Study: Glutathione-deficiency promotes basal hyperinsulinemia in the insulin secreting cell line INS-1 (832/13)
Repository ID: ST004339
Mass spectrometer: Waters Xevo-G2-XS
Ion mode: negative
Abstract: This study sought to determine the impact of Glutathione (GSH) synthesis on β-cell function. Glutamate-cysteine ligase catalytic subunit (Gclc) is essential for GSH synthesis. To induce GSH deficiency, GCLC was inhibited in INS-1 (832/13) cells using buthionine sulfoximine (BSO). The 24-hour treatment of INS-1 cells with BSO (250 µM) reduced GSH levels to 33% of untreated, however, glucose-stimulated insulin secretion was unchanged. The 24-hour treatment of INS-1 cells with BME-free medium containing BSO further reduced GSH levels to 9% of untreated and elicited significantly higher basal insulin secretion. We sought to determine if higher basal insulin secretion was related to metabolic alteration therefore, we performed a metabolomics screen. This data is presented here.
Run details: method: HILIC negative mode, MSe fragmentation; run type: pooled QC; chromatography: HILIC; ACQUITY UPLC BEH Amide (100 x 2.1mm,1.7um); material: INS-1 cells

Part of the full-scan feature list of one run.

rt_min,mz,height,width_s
7.00,344.002,4.1e3,6
7.02,661.091,7.2e4,4
7.02,79.956,6.5e4,4
7.02,97.958,1.7e4,5
7.02,663.093,1.2e4,5
7.02,565.118,1.1e4,4
7.02,168.042,8.9e3,7
7.02,284.028,5.3e3,6
7.03,130.088,4.9e4,4
7.04,303.034,4.9e4,5
7.04,726.022,4.3e4,5
7.04,806.998,4.0e4,4
7.04,494.046,3.7e4,4
7.04,485.108,1.7e4,4
7.04,635.063,1.0e4,6
7.04,296.914,4.0e3,6
7.06,809.154,6.0e4,4
7.06,607.336,5.6e4,5
7.06,384.985,5.1e4,3
7.06,686.052,3.0e4,5
7.06,504.124,2.7e4,4
7.06,710.046,2.5e4,5
7.06,202.071,2.1e4,5
7.06,526.107,1.1e4,5
7.06,666.041,8.4e3,5
7.06,762.027,7.7e3,3
7.06,630.061,7.0e3,5
7.06,595.261,6.2e3,5
7.06,632.070,3.3e3,5
7.06,508.096,3.2e3,5
7.06,788.023,3.2e3,6
7.08,333.058,3.5e4,5
7.08,837.401,1.1e4,4
7.08,173.092,3.6e3,6
7.10,707.028,4.3e4,3
7.10,260.872,3.3e4,4
7.10,293.135,8.7e3,6
7.10,442.973,3.3e3,4
7.11,323.355,3.2e4,4
7.11,129.018,3.2e4,4
7.11,522.979,2.4e4,3
7.11,584.266,1.9e4,4
7.11,834.083,1.0e4,4
7.11,111.007,8.9e3,4
7.11,85.028,7.5e3,4
7.11,834.420,5.7e3,4
7.11,267.016,5.6e3,3
7.11,210.999,4.6e3,6
7.11,332.056,4.5e3,4
7.11,310.856,3.3e3,4
7.11,309.857,2.9e3,4
7.11,527.109,2.6e3,6
7.13,308.097,6.1e4,5
7.13,1169.546,5.1e4,3
7.13,563.122,3.0e4,4
7.13,365.120,2.7e4,3
7.13,237.090,2.5e4,6
7.13,487.096,2.4e4,4
7.13,133.012,2.0e4,4
7.13,132.029,1.8e4,4
7.13,538.151,1.4e4,4
7.13,378.026,1.4e4,3
7.13,395.128,1.3e4,4
7.13,146.045,8.9e3,4
7.13,115.003,8.1e3,4
7.13,580.099,7.9e3,4
7.13,186.039,7.6e3,4
7.13,440.128,6.2e3,5
7.13,128.034,5.1e3,4
7.13,650.307,4.8e3,6
7.13,435.127,4.1e3,4
7.13,460.083,3.7e3,5
7.13,376.097,3.6e3,4
7.13,445.155,3.4e3,6
7.13,266.084,3.1e3,5
7.15,604.057,7.2e4,5
7.15,398.014,5.4e4,6
7.15,154.026,3.8e4,3
7.15,619.069,2.8e4,4
7.15,622.066,1.1e4,6
7.15,138.980,6.5e3,6
7.15,328.022,5.7e3,8
7.16,232.925,1.8e4,6
7.16,299.649,1.2e4,3
7.16,622.292,6.7e3,4
7.16,698.285,6.6e3,3
7.16,522.598,5.1e3,3
7.16,449.131,3.8e3,14
7.18,290.089,6.7e4,3
7.18,240.895,6.0e4,12
7.18,509.984,4.3e4,3
7.18,177.176,3.6e4,3
7.18,198.917,3.1e4,7
7.18,216.925,2.6e4,8
7.18,239.898,2.4e4,9
7.18,554.778,1.8e4,4
7.18,634.743,1.7e4,4
7.18,394.845,1.5e4,8
7.18,218.890,1.3e4,5
7.18,426.818,1.1e4,3
7.18,156.935,1.1e4,9
7.18,237.901,9.7e3,7
7.18,358.825,7.9e3,4
7.18,480.976,7.0e3,5
7.18,438.790,6.8e3,4
7.18,699.356,6.1e3,4
7.18,396.835,5.2e3,4
7.18,311.975,5.1e3,4
7.18,297.868,4.9e3,14
7.18,1046.208,4.5e3,4
7.18,313.938,4.2e3,4
7.18,362.950,4.2e3,7
7.18,383.002,4.0e3,4
7.18,175.945,3.6e3,18
7.18,398.882,3.5e3,11
7.18,320.906,3.4e3,10
7.18,377.830,3.3e3,5
7.18,180.973,3.3e3,5
7.18,556.046,3.0e3,7
7.18,160.926,3.0e3,5
7.18,281.845,2.9e3,4
7.18,536.763,2.6e3,4
7.18,295.082,2.4e3,11
7.20,210.027,6.3e4,4
7.20,256.903,6.2e4,3
7.20,347.032,6.1e4,6
7.20,527.904,4.0e4,4
7.20,370.051,2.8e4,4
7.20,192.017,2.1e4,4
7.20,112.050,2.1e4,3
7.20,474.809,1.9e4,6
7.20,329.986,1.8e4,4
7.20,367.970,1.8e4,4
7.20,376.837,1.5e4,7
7.20,447.935,1.3e4,4
7.20,307.149,1.2e4,7
7.20,505.983,8.3e3,8
7.20,273.073,6.0e3,3
7.20,340.907,5.9e3,3
7.20,285.016,5.1e3,8
7.20,80.962,5.0e3,7
7.20,120.979,4.3e3,4
7.20,187.108,3.1e3,6
7.22,188.055,2.8e4,4
7.22,445.049,2.7e4,3
7.22,298.069,8.8e3,4
7.22,338.916,8.8e3,10
7.22,497.169,6.6e3,7
7.22,454.808,4.4e3,11
7.22,396.052,4.0e3,5
7.22,381.983,4.0e3,7
7.22,1117.223,2.7e3,6
7.23,308.097,7.2e4,4
7.23,335.157,3.8e4,4
7.23,467.090,3.4e4,3
7.23,215.114,1.8e4,5
7.23,433.134,1.5e4,4
7.23,621.084,1.4e4,6
7.23,380.015,1.2e4,7
7.23,415.991,1.0e4,7
7.23,603.074,9.9e3,7
7.23,264.107,9.6e3,4
7.23,170.045,6.9e3,7
7.23,410.024,5.4e3,5
7.23,484.028,5.0e3,4
7.25,317.056,2.6e4,5
7.25,403.198,1.6e4,3
7.25,365.119,1.5e4,4
7.25,331.897,1.1e4,4
7.25,420.198,9.3e3,4
7.25,587.029,8.6e3,4
7.25,384.982,8.5e3,7
7.25,282.027,7.8e3,8
7.25,588.103,4.6e3,8
7.25,420.006,4.2e3,11
7.25,486.997,2.9e3,5
7.25,514.778,2.5e3,13
7.27,565.285,4.1e4,6
7.27,196.894,6.5e3,16
7.27,337.078,4.0e3,5
7.27,178.882,3.5e3,10
7.27,131.083,2.4e3,12
7.28,1194.590,3.1e4,4
7.28,796.387,9.4e3,4
7.28,360.103,7.2e3,5
7.28,633.049,6.1e3,5
7.28,131.080,2.5e3,24
7.30,548.112,4.8e4,4
7.30,401.066,2.0e4,5
7.30,136.963,1.9e4,22
7.30,452.035,1.1e4,7
7.30,219.976,1.0e4,4
7.30,427.009,9.1e3,7
7.30,646.084,7.8e3,6
7.30,375.009,5.8e3,5
7.30,585.060,5.7e3,6
7.30,622.067,5.4e3,5
7.30,514.039,5.3e3,4
7.30,478.009,5.0e3,4
7.30,173.093,4.9e3,5
7.30,496.026,4.2e3,5
7.30,580.172,3.3e3,5
7.32,329.027,7.3e4,5
7.32,291.395,7.1e4,4
7.32,619.069,1.3e4,5
7.32,457.156,1.0e4,5
7.32,422.140,8.2e3,8
7.32,217.988,7.0e3,6
7.32,159.113,5.5e3,5
7.32,427.144,4.4e3,3
7.32,431.013,4.0e3,4
7.32,918.931,3.9e3,4
7.32,164.010,3.4e3,4
7.32,960.464,3.1e3,6
7.32,357.927,3.1e3,4
7.34,381.114,2.5e4,3
7.34,453.072,2.3e4,3
7.34,315.081,1.8e4,4
7.34,274.055,8.9e3,9
7.34,265.146,6.1e3,13
7.34,363.104,4.8e3,5
7.35,241.013,1.6e4,6
7.35,388.055,1.5e4,9
7.35,554.032,5.8e3,4
7.37,271.057,6.9e4,3
7.37,296.869,4.3e4,18
7.37,228.051,3.5e4,3
7.37,387.045,3.1e4,22
7.37,325.183,2.5e4,13
7.37,246.061,2.3e4,5
7.37,877.324,2.0e4,4
7.37,404.129,1.8e4,4
7.37,311.167,1.7e4,13
7.37,374.846,1.5e4,11
7.37,339.199,1.0e4,13
7.37,294.878,6.7e3,8
7.37,502.094,6.7e3,3
7.37,297.151,6.5e3,13
7.37,858.091,6.2e3,4
7.37,483.085,4.9e3,3
7.37,312.889,4.8e3,6
7.37,583.208,4.8e3,3
7.37,138.978,4.0e3,14
7.37,434.812,3.8e3,9
7.37,235.913,3.6e3,11
7.37,316.877,3.4e3,7
7.37,285.016,3.4e3,5
7.37,617.055,3.4e3,10
7.37,356.833,3.2e3,7
7.37,315.878,3.2e3,16
7.37,364.081,2.9e3,5
7.39,234.914,3.3e4,10
7.39,383.075,3.1e4,4
7.39,314.880,3.1e4,18
7.39,356.991,2.2e4,5
7.39,188.055,1.3e4,4
7.39,128.034,8.9e3,14
7.39,336.998,7.6e3,4
7.39,252.924,5.4e3,6
7.39,809.151,4.8e3,4
7.39,677.110,4.4e3,5
7.39,563.030,4.3e3,5
7.39,346.976,3.9e3,12
7.39,298.867,3.7e3,6
7.39,392.051,3.3e3,6
7.39,168.989,3.3e3,4
7.39,256.237,2.4e3,38
7.39,343.058,2.4e3,21
7.40,448.005,3.3e4,6
7.40,498.049,2.8e3,6
7.40,290.966,2.6e3,4
7.42,427.401,5.0e4,4
7.42,503.997,4.5e4,4
7.42,390.113,3.5e4,5
7.42,372.103,2.0e4,4
7.42,262.054,1.9e4,3
7.42,467.976,1.1e4,4
7.42,485.988,1.1e4,4
7.42,172.956,8.0e3,16
7.42,263.159,4.6e3,5
7.42,602.040,4.0e3,7
7.42,435.122,3.6e3,6
7.42,508.010,3.2e3,4
7.42,447.136,2.8e3,11
7.44,396.053,7.4e4,4
7.44,408.123,4.6e4,6
7.44,537.181,1.9e4,3
7.44,440.139,1.7e4,4
7.44,467.091,1.7e4,8
7.44,320.988,1.5e4,4
7.44,187.107,1.4e4,6
7.44,376.097,1.1e4,5
7.44,561.106,8.6e3,4
7.44,631.068,8.0e3,4
7.44,134.046,5.7e3,9
7.44,543.202,3.5e3,6
7.44,508.178,3.0e3,4
7.44,474.173,3.0e3,6
7.46,96.968,5.3e4,8
7.46,307.149,3.0e4,7
7.46,346.056,2.5e4,5
7.46,174.040,2.3e4,8
7.46,424.047,1.8e4,15
7.46,463.169,1.4e4,5
7.46,146.044,1.3e4,12
7.46,467.086,9.1e3,5
7.46,218.067,6.7e3,8
7.46,232.045,5.4e3,6
7.46,273.073,5.3e3,11
7.46,198.015,5.0e3,5
7.46,975.218,4.8e3,4
7.46,266.084,3.6e3,7
7.46,674.240,3.2e3,7
7.46,320.058,3.1e3,10
7.47,316.085,6.9e4,7
7.47,315.098,6.0e4,7
7.47,182.058,5.1e4,7
7.47,288.087,2.9e4,6
7.47,477.190,2.9e4,8
7.47,237.090,2.7e4,10
7.47,122.983,2.2e4,5
7.47,628.155,1.9e4,4
7.47,239.017,1.5e4,4
7.47,290.087,1.4e4,8
7.47,186.040,1.4e4,7
7.47,829.235,1.3e4,4
7.47,1012.303,1.1e4,4
7.47,133.013,1.1e4,10
7.47,204.049,1.1e4,8
7.47,314.102,1.1e4,7
7.47,190.035,7.8e3,9
7.47,646.166,7.6e3,4
7.47,292.066,7.4e3,4
7.47,438.131,6.9e3,6
7.47,293.135,6.8e3,11
7.47,405.125,5.9e3,5
7.47,145.060,5.9e3,5
7.47,115.002,5.7e3,10
7.47,200.055,4.5e3,9
7.47,1110.277,4.4e3,5
7.47,927.213,3.6e3,5
7.47,120.011,3.4e3,4
7.47,248.021,3.1e3,9
7.47,1132.260,2.8e3,5
7.47,118.041,2.8e3,12
7.47,659.115,2.7e3,6
7.47,377.057,2.7e3,14
7.47,766.119,2.7e3,9
7.47,142.049,2.6e3,7
7.49,302.067,4.6e4,5
7.49,184.985,3.9e4,8
7.49,166.974,3.1e4,7
7.49,148.963,2.5e4,3
7.49,1005.167,1.1e4,4
7.49,301.070,1.1e4,8
7.49,205.036,1.1e4,6
7.49,332.109,4.6e3,8
7.49,158.081,3.2e3,5
7.49,949.193,2.9e3,8
7.51,275.086,5.1e4,6
7.51,226.942,1.5e4,6
7.51,205.033,9.4e3,10
7.51,210.994,8.5e3,6
7.51,156.936,7.5e3,6
7.51,810.062,7.1e3,5
7.51,162.031,3.9e3,6
7.51,195.048,3.5e3,13
7.51,272.089,3.0e3,8
7.51,583.058,2.4e3,8
7.52,154.974,4.4e4,6
7.52,482.100,3.8e4,4
7.52,132.029,3.4e4,8
7.52,1179.582,3.1e4,5
7.52,380.678,1.6e4,6
7.52,214.940,1.3e4,6
7.52,429.126,1.3e4,7
7.52,203.103,1.3e4,10
7.52,786.383,1.3e4,5
7.52,431.142,1.1e4,7
7.52,232.950,1.1e4,4
7.52,453.074,8.4e3,5
7.52,306.079,7.1e3,12
7.52,362.117,7.0e3,5
7.52,248.024,3.3e3,11
7.52,215.072,2.8e3,47
7.52,374.159,2.8e3,6
7.52,419.140,2.5e3,9
7.52,398.125,2.5e3,7
7.53,130.088,4.8e4,5
7.55,407.126,1.4e4,6
7.55,438.019,1.1e4,4
7.55,751.327,9.9e3,4
7.55,217.082,8.8e3,11
7.55,199.071,7.9e3,4
7.55,642.320,6.9e3,5
7.55,233.957,6.6e3,6
7.55,422.142,5.7e3,4
7.55,457.050,5.7e3,10
7.55,912.440,5.4e3,4
7.55,850.075,4.5e3,5
